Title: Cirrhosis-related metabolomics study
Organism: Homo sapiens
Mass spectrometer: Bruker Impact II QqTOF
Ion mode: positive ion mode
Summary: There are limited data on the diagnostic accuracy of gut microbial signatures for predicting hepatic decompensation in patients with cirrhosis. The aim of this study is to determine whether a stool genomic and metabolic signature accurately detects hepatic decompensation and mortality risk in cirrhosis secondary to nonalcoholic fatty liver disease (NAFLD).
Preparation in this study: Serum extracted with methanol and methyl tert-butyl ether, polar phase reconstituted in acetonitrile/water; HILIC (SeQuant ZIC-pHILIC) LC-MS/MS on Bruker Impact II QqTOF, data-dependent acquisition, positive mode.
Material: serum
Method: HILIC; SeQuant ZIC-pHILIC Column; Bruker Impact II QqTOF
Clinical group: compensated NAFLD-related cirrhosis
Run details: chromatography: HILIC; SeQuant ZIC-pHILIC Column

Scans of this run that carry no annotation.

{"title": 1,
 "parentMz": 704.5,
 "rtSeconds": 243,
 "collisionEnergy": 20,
 "data": [[89.1, 100], [133.1, 62], [103.1, 42], [191.1, 31], [147.1, 27], [177.1, 19], [87.1, 18], [101.1, 15], [101.1, 14], [145.1, 14]]}

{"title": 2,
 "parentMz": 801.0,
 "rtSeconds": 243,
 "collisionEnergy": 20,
 "data": [[89.1, 100], [133.1, 69], [103.1, 50], [147.1, 36], [177.1, 26], [393.2, 23], [800.6, 22], [801.0, 21], [191.1, 21], [87.1, 19]]}

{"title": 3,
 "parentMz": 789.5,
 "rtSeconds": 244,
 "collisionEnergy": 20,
 "data": [[89.1, 100], [133.1, 79], [103.1, 60], [147.1, 31], [177.1, 31], [191.1, 30], [786.6, 29], [333.2, 27], [184.1, 27], [101.1, 24]]}

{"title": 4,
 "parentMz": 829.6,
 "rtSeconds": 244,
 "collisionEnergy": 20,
 "data": [[89.1, 100], [133.1, 82], [103.1, 47], [147.1, 34], [177.1, 32], [191.1, 28], [145.1, 26], [159.1, 25], [101.1, 25], [101.1, 24]]}

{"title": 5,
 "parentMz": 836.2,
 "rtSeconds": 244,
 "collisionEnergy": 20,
 "data": [[89.1, 100], [133.1, 80], [103.1, 61], [147.1, 43], [191.1, 32], [87.1, 29], [177.1, 28], [101.1, 21], [101.1, 20], [836.6, 19]]}

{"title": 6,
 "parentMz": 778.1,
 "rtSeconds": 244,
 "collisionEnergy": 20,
 "data": [[89.1, 100], [133.1, 89], [103.1, 66], [147.1, 51], [191.1, 31], [177.1, 27], [87.1, 23], [101.1, 22], [205.1, 21], [101.1, 19]]}

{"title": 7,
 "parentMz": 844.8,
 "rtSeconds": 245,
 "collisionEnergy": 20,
 "data": [[89.1, 100], [133.1, 85], [103.1, 68], [147.1, 47], [393.2, 40], [87.1, 38], [131.1, 33], [101.1, 31], [191.1, 26], [177.1, 26]]}

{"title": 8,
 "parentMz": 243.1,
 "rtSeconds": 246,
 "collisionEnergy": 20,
 "data": [[84.0, 100], [86.1, 95], [132.1, 57]]}

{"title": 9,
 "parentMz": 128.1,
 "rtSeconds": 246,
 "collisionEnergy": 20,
 "data": [[100.1, 100]]}

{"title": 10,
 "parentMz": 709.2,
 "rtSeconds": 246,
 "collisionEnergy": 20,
 "data": [[89.1, 100], [133.1, 71], [103.1, 42], [191.1, 37], [147.1, 29], [101.1, 23], [177.1, 22], [301.1, 21], [87.0, 16], [117.1, 16]]}

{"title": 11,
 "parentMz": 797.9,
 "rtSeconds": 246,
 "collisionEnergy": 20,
 "data": [[89.1, 100], [133.1, 72], [103.1, 56], [147.1, 35], [191.1, 27], [101.1, 23], [177.1, 22], [115.1, 20], [145.1, 18], [161.1, 18]]}

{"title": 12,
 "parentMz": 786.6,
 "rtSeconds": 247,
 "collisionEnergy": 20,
 "data": [[89.1, 100], [784.6, 80], [184.1, 77], [133.1, 67], [786.6, 56], [147.1, 51], [103.1, 47], [191.1, 36], [177.1, 27], [101.1, 26]]}
